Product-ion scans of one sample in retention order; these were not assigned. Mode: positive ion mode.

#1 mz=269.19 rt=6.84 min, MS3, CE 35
212.021 ... 23
213.128 ... 100
253.135 ... 11

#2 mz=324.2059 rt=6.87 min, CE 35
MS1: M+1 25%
268.311 ... 22
269.278 ... 100

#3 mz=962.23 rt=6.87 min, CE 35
273.016 ... 25
630.592 ... 100
648.610 ... 55

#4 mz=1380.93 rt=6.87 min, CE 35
720.786 ... 100

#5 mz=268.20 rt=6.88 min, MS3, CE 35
212.133 ... 100
252.193 ... 3

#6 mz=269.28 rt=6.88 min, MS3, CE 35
212.148 ... 52
213.088 ... 100
253.049 ... 6

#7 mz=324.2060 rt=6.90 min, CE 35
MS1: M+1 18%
268.137 ... 100

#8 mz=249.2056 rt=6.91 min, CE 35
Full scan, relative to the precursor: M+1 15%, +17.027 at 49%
114.976 ... 37
117.007 ... 17
122.979 ... 3
172.951 ... 100
192.941 ... 8
203.129 ... 9
221.135 ... 7
230.972 ... 23
240.250 ... 4

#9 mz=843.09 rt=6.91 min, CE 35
582.345 ... 37
670.888 ... 100
781.515 ... 75
796.967 ... 40

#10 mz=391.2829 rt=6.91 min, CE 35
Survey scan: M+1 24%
148.872 ... 62
167.021 ... 38
167.914 ... 17
261.810 ... 15
278.833 ... 37
279.810 ... 50
348.866 ... 15
351.055 ... 24
382.822 ... 100

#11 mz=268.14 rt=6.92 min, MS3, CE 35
212.168 ... 100
252.136 ... 5

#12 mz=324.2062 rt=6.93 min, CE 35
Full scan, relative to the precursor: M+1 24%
268.224 ... 100

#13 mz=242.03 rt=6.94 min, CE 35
201.002 ... 100

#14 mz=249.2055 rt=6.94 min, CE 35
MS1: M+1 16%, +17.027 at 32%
114.995 ... 19
116.962 ... 3
172.965 ... 100
175.078 ... 4
231.063 ... 10

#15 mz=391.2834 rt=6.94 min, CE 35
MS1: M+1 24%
148.880 ... 100
149.964 ... 53
166.930 ... 7
199.976 ... 31
260.761 ... 19
278.174 ... 11
278.844 ... 12
279.909 ... 47
315.074 ... 24
339.279 ... 42
361.413 ... 6
372.011 ... 19

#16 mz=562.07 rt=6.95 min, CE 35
346.063 ... 66
438.251 ... 82
536.931 ... 100

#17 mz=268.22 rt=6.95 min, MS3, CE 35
212.117 ... 100
252.159 ... 4

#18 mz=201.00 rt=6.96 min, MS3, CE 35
154.980 ... 100
185.836 ... 35

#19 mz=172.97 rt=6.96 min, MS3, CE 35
100.293 ... 16
114.841 ... 100

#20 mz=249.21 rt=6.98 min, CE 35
114.842 ... 58
117.051 ... 23
156.171 ... 8
173.019 ... 100
175.076 ... 12
190.937 ... 12
230.806 ... 22

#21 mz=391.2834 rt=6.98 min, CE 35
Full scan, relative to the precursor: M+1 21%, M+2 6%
148.923 ... 100
149.979 ... 82
166.898 ... 39
259.067 ... 6
278.945 ... 21
280.039 ... 31
304.177 ... 31
343.291 ... 10
345.999 ... 66
351.110 ... 23
361.321 ... 10
371.735 ... 45

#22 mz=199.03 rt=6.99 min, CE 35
59.947 ... 23
66.891 ... 12
68.901 ... 35
79.953 ... 21
83.013 ... 15
93.867 ... 8
94.918 ... 7
96.915 ... 57
99.918 ... 14
106.992 ... 31
110.111 ... 15
111.129 ... 33
113.839 ... 44
115.150 ... 35
121.052 ... 18
139.054 ... 44
157.984 ... 71
180.210 ... 8
181.215 ... 100
183.878 ... 43

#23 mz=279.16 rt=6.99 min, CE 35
148.906 ... 16
166.919 ... 37
204.206 ... 12
204.920 ... 100
233.083 ... 5
250.950 ... 4
255.973 ... 6
261.203 ... 7

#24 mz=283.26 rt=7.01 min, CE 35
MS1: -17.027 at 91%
94.969 ... 7
109.103 ... 4
122.900 ... 10
132.858 ... 7
134.987 ... 3
177.006 ... 4
213.101 ... 30
223.146 ... 3
228.112 ... 11
237.111 ... 5
241.203 ... 20
242.060 ... 13
247.127 ... 40
254.929 ... 13
265.185 ... 100

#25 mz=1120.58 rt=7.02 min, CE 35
304.231 ... 28
362.933 ... 21
392.505 ... 100
890.141 ... 42

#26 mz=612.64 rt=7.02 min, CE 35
279.029 ... 70
567.069 ... 100

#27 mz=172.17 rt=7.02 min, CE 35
130.876 ... 100
154.030 ... 11
155.122 ... 6

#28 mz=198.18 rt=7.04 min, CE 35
57.963 ... 8
78.999 ... 10
82.923 ... 65
84.976 ... 17
85.919 ... 12
95.984 ... 6
96.948 ... 90
100.041 ... 6
107.038 ... 52
111.019 ... 22
114.023 ... 35
121.066 ... 55
125.092 ... 12
127.977 ... 6
135.154 ... 6
139.046 ... 9
156.940 ... 55
163.147 ... 14
177.836 ... 13
179.990 ... 100
181.194 ... 47
181.994 ... 7

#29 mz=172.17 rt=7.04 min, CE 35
59.932 ... 4
112.917 ... 10
121.101 ... 6
125.964 ... 7
129.107 ... 5
130.842 ... 100
153.978 ... 3

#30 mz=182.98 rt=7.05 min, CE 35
141.920 ... 100
164.963 ... 3

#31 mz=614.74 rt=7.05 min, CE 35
299.071 ... 100
526.324 ... 77

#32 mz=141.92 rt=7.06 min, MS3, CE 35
97.879 ... 100

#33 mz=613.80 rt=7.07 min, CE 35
541.027 ... 18
553.569 ... 26
568.576 ... 100
587.303 ... 76

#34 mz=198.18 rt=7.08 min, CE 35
68.897 ... 14
81.010 ... 18
82.962 ... 81
93.004 ... 53
95.075 ... 40
96.011 ... 14
96.939 ... 100
99.961 ... 14
107.048 ... 36
111.077 ... 21
121.082 ... 100
122.051 ... 28
128.045 ... 18
134.830 ... 22
141.978 ... 24
152.148 ... 12
156.971 ... 55
162.894 ... 29
166.107 ... 12
169.956 ... 33
180.024 ... 76
180.905 ... 33

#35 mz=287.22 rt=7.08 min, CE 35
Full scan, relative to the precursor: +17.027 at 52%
146.934 ... 42
187.151 ... 100
199.121 ... 50
225.116 ... 69

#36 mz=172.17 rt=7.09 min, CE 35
125.871 ... 8
130.872 ... 100
154.000 ... 11
155.139 ... 5

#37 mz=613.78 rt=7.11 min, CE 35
273.126 ... 38
580.856 ... 100

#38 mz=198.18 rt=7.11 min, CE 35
67.055 ... 16
69.002 ... 11
80.883 ... 25
82.983 ... 10
94.968 ... 74
96.996 ... 26
100.024 ... 10
107.044 ... 34
112.025 ... 6
113.955 ... 15
121.057 ... 32
124.028 ... 23
128.113 ... 31
137.936 ... 18
139.148 ... 8
142.169 ... 6
152.058 ... 12
155.951 ... 31
156.880 ... 70
170.220 ... 48
180.008 ... 100
181.234 ... 28

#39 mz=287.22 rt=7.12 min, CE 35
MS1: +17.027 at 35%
207.178 ... 15
224.751 ... 11
238.222 ... 13
240.848 ... 39
245.887 ... 13
251.110 ... 10
258.883 ... 12
269.148 ... 100

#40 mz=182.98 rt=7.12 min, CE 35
141.896 ... 100
165.019 ... 3

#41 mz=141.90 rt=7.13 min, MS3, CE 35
97.903 ... 100
113.768 ... 3

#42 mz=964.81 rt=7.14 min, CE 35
544.473 ... 56
876.766 ... 22
900.509 ... 31
905.293 ... 60
938.180 ... 100

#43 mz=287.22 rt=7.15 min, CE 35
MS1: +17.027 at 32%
167.123 ... 20
176.974 ... 19
199.062 ... 38
207.225 ... 21
215.048 ... 5
217.180 ... 9
224.943 ... 34
231.129 ... 8
241.153 ... 15
245.908 ... 100
251.195 ... 7
267.015 ... 10
269.263 ... 64

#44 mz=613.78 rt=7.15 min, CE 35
468.384 ... 41
493.083 ... 45
568.003 ... 41
572.828 ... 100
587.828 ... 35
595.503 ... 96
599.367 ... 47

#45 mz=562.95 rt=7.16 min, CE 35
379.325 ... 48
551.825 ... 100
554.868 ... 41

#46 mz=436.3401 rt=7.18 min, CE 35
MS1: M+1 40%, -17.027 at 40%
149.135 ... 6
348.033 ... 4
363.891 ... 8
380.325 ... 4
391.131 ... 100

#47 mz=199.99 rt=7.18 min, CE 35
70.068 ... 10
83.959 ... 5
111.091 ... 4
138.957 ... 7
159.052 ... 100
182.186 ... 16

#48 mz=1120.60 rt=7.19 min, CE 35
668.523 ... 100
677.248 ... 41

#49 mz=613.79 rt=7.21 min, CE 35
212.902 ... 100

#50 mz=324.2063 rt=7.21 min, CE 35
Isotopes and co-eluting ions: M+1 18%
268.142 ... 27
269.220 ... 100

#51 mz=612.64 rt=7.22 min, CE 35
585.706 ... 54
594.399 ... 100

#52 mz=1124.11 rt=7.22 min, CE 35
642.882 ... 100

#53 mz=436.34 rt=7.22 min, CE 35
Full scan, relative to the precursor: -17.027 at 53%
390.990 ... 100
394.830 ... 10
403.302 ... 6
408.928 ... 4
419.180 ... 6

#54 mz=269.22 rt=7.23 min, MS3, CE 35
120.173 ... 6
212.171 ... 24
213.175 ... 100

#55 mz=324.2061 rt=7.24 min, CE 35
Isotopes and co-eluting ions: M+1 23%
213.158 ... 4
237.231 ... 5
268.316 ... 35
269.259 ... 100

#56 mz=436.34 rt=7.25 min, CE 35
253.297 ... 4
391.031 ... 100
405.545 ... 4

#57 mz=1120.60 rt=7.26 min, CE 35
651.731 ... 100
1102.651 ... 71

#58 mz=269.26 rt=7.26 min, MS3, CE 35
152.504 ... 8
167.099 ... 9
212.039 ... 5
213.072 ... 100

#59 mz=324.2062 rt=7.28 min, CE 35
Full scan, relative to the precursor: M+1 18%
212.080 ... 4
268.121 ... 100

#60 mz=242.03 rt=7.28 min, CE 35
189.067 ... 4
200.861 ... 100
223.962 ... 6

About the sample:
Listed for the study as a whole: food metagenome, blank sample
MS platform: LTQ-FT (Thermo Fisher Scientific)
This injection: organism: food metagenome; food: Yogurt
Data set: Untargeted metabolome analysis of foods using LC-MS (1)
